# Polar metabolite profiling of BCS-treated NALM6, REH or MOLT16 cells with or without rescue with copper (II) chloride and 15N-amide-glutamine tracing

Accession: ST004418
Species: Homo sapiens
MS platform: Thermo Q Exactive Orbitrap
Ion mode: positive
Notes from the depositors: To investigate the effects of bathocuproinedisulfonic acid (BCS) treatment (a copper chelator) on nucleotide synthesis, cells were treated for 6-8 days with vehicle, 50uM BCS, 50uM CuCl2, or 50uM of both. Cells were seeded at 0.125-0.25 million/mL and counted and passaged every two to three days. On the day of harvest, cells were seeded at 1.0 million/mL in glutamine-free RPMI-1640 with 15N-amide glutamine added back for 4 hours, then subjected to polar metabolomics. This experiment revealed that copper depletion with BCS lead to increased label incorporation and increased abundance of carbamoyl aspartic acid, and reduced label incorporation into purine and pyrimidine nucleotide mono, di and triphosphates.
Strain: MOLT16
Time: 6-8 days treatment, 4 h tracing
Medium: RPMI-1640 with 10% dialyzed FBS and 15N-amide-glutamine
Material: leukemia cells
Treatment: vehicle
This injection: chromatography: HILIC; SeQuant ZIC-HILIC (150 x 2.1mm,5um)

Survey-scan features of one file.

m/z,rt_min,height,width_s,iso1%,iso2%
168.012,6.05,1.3e6,74,9,-
231.097,6.10,2.4e6,51,12,-
90.055,6.10,1.7e6,10,-,-
188.071,6.17,3.8e6,22,13,18
205.097,6.17,2.6e6,22,13,-
150.058,6.19,1.1e7,10,-,-
203.103,6.24,9.1e6,30,9,-
90.055,6.24,2.4e6,23,4,-
156.072,6.27,2.4e7,19,-,-
138.049,6.27,8.2e6,13,-,-
133.032,6.27,4.8e6,22,5,5
192.051,6.27,2.2e6,36,-,-
109.063,6.27,1.2e6,20,-,-
160.061,6.27,1.2e6,35,-,-
516.038,6.27,1.1e6,61,22,11
158.068,6.27,1.1e6,23,-,-
155.069,6.27,9.8e5,23,-,-
102.055,6.36,2.5e7,20,4,-
222.097,6.41,3.2e6,70,-,-
141.066,6.48,4.3e6,19,6,-
159.077,6.48,3.6e6,19,7,-
233.076,6.48,9.8e5,42,-,-
214.071,6.51,2.7e6,33,10,-
262.091,6.51,9.9e5,71,-,-
102.055,6.56,1.9e7,22,-,-
232.081,6.58,3.7e6,35,10,-
445.108,6.65,1.2e6,71,21,-
146.045,6.73,9.8e5,19,-,-
418.960,6.82,8.4e6,68,16,8
814.930,6.85,8.7e6,87,31,23
434.934,6.87,1.6e6,47,15,15
836.908,6.97,1.1e6,22,37,-
158.154,6.99,2.2e6,19,11,-
118.086,7.04,4.3e6,32,-,-
120.066,7.07,4.3e7,35,5,1
124.100,7.07,3.4e6,28,-,-
165.051,7.17,1.4e6,26,14,16
287.086,7.21,9.7e6,19,12,2
100.112,7.24,1.1e6,106,-,-
245.076,7.26,3.3e6,16,11,-
297.068,7.26,1.3e6,13,-,-
116.071,7.29,7.4e7,20,6,-
358.123,7.29,2.4e6,15,16,-
70.065,7.29,1.9e6,19,-,-
271.092,7.29,1.4e6,13,14,-
289.102,7.29,1.2e6,13,14,-
525.147,7.29,9.8e5,13,26,-
195.077,7.29,9.6e5,15,-,-
257.076,7.31,2.1e7,15,11,1
387.102,7.31,4.7e6,15,17,-
303.081,7.31,3.7e6,13,12,-
273.071,7.31,2.6e6,15,7,11
127.050,7.31,2.1e6,12,-,-
124.063,7.31,1.7e6,13,-,-
433.107,7.31,1.7e6,15,20,-
305.097,7.31,1.6e6,15,12,-
282.082,7.31,1.5e6,12,-,-
452.075,7.31,1.0e6,13,26,-
347.107,7.31,9.9e5,13,-,-
122.085,7.34,2.2e7,20,-,-
157.061,7.34,1.4e7,12,6,-
139.050,7.34,5.7e6,12,6,-
276.070,7.34,5.6e6,12,12,-
192.051,7.34,4.1e6,12,6,16
167.082,7.34,2.6e6,16,11,-
344.107,7.34,1.4e6,17,13,-
415.097,7.34,1.0e6,15,20,-
275.087,7.36,2.4e7,17,11,1
229.082,7.36,2.6e6,12,10,-
306.081,7.36,1.8e6,12,12,-
202.071,7.36,1.6e6,36,8,-
378.138,7.41,5.5e6,13,16,3
247.092,7.43,3.4e6,17,10,-
220.081,7.43,2.1e6,28,10,-
384.152,7.43,1.4e6,13,12,-
192.087,7.46,1.6e6,42,8,-
246.060,7.46,1.2e6,16,10,-
382.133,7.51,5.6e6,25,15,4
308.133,7.51,1.3e6,23,16,-
263.075,7.53,5.9e7,22,11,2
256.092,7.53,2.4e7,20,11,1
192.109,7.53,2.1e7,15,-,-
245.065,7.53,1.9e7,22,11,1
182.081,7.53,1.4e7,13,9,-
136.076,7.53,4.2e6,13,8,-
454.177,7.53,3.1e6,13,13,-
115.039,7.53,2.6e6,22,7,-
444.149,7.53,2.3e6,13,21,-
212.103,7.53,2.0e6,19,11,-
123.044,7.53,1.3e6,13,-,-
227.055,7.53,1.0e6,25,-,-
145.100,7.55,4.9e6,15,-,-
174.085,7.55,4.5e6,15,-,-
285.057,7.55,3.5e6,25,10,-
165.055,7.55,3.5e6,13,9,-
187.072,7.55,2.2e6,18,8,-
130.068,7.55,2.0e6,15,-,-
127.076,7.55,1.2e6,13,-,-
220.094,7.58,2.0e6,18,10,-
321.128,7.58,1.0e6,23,-,-
189.087,7.63,8.3e6,16,8,-
171.077,7.63,2.4e6,18,8,-
428.092,7.63,1.0e6,19,19,-
292.102,7.65,1.6e6,39,-,-
217.082,7.68,2.0e6,20,-,-
201.051,7.68,1.7e6,18,-,-
162.113,7.75,4.8e6,15,8,-
122.081,7.75,2.8e6,16,-,-
191.103,7.75,2.5e6,16,-,-
225.072,7.75,1.0e6,39,-,-
146.118,7.77,9.9e5,15,-,-
278.086,7.82,2.9e6,25,12,-
304.065,7.82,1.6e6,44,13,-
208.045,7.85,4.2e6,41,-,-
156.029,7.85,3.1e6,22,6,-
190.035,7.85,2.6e6,69,8,-
307.065,7.85,2.0e6,22,9,-
274.103,7.92,1.1e7,20,11,2
230.113,7.92,1.7e6,20,11,-
230.027,7.94,5.5e6,32,7,-
229.082,7.94,2.4e6,16,9,-
327.102,7.94,1.7e6,32,-,-
248.076,7.94,1.4e6,55,-,-
236.076,7.94,1.0e6,19,-,-
359.107,7.94,9.5e5,47,17,-
166.053,7.97,2.2e6,6,-,-
173.056,7.97,2.1e6,82,-,-
168.077,7.97,1.6e6,16,6,-
250.104,8.04,9.0e6,13,9,6
232.081,8.04,2.2e6,60,11,-
261.107,8.04,1.4e6,15,11,-
329.060,8.07,8.1e6,12,12,2
351.042,8.07,3.5e6,10,10,-
525.147,8.07,1.2e6,13,21,-
166.053,8.11,1.0e7,13,5,-
172.067,8.11,1.7e6,13,-,-
304.113,8.11,1.1e6,41,12,-
256.045,8.14,1.3e6,39,12,-
225.048,8.19,2.7e6,10,8,-
121.040,8.19,1.5e6,13,-,-
203.067,8.21,1.1e8,13,7,-
185.056,8.21,3.9e7,15,7,1
167.045,8.21,1.7e7,15,9,-
137.035,8.21,1.5e7,13,6,1
155.045,8.21,5.2e6,19,7,-
139.050,8.21,1.5e6,17,-,-
214.071,8.21,1.2e6,32,-,-
187.072,8.24,3.5e6,12,9,-
271.092,8.24,9.5e5,22,-,-
250.092,8.28,8.0e6,77,10,2
178.071,8.28,7.6e6,12,8,-
205.068,8.28,2.2e6,15,-,-
430.090,8.28,1.2e6,66,-,-
180.087,8.28,1.1e6,15,-,-
323.011,8.31,5.7e6,12,7,11
319.004,8.31,3.7e6,13,11,10
236.076,8.31,1.5e6,28,-,-
192.051,8.33,1.4e8,26,7,1
217.082,8.33,6.7e6,13,9,-
247.092,8.33,4.3e6,16,10,-
231.097,8.33,2.7e6,6,9,-
235.092,8.33,1.9e6,22,10,-
292.113,8.33,1.3e6,6,-,-
84.044,8.33,1.3e6,31,-,-
354.082,8.33,1.2e6,10,-,-
192.060,8.38,9.5e5,26,-,-
359.071,8.45,2.3e6,13,15,-
202.035,8.48,1.3e7,13,9,-
257.076,8.50,1.0e7,20,10,-
304.065,8.53,4.5e6,12,12,-
319.076,8.53,2.8e6,12,13,-
277.102,8.53,1.4e6,32,-,-
130.050,8.53,1.4e6,36,-,-
171.113,8.53,1.2e6,79,-,-
142.050,8.53,1.0e6,17,-,-
165.087,8.55,2.2e7,17,5,1
219.097,8.55,9.3e6,16,8,-
174.040,8.55,6.3e6,26,6,-
294.081,8.55,5.1e6,26,12,3
263.086,8.55,3.2e6,12,12,-
322.075,8.55,3.0e6,45,14,-
232.042,8.55,2.7e6,13,-,-
148.061,8.55,2.5e6,23,6,-
162.076,8.55,1.6e6,17,-,-
214.032,8.55,1.4e6,19,-,-
264.071,8.55,1.4e6,17,-,-
239.066,8.55,1.4e6,26,-,-
210.061,8.55,1.1e6,25,-,-
164.056,8.55,1.1e6,29,-,-
238.092,8.57,2.2e6,15,-,-
166.071,8.57,1.9e6,23,-,-
201.087,8.57,1.6e6,16,-,-
147.029,8.57,1.4e6,13,-,-
321.091,8.57,1.3e6,28,15,-
104.071,8.57,1.2e6,61,-,-
266.086,8.57,1.1e6,32,-,-
293.097,8.60,5.8e6,28,10,-
194.066,8.60,2.4e6,15,8,-
106.086,8.60,1.7e6,25,-,-
268.102,8.60,1.1e6,19,-,-
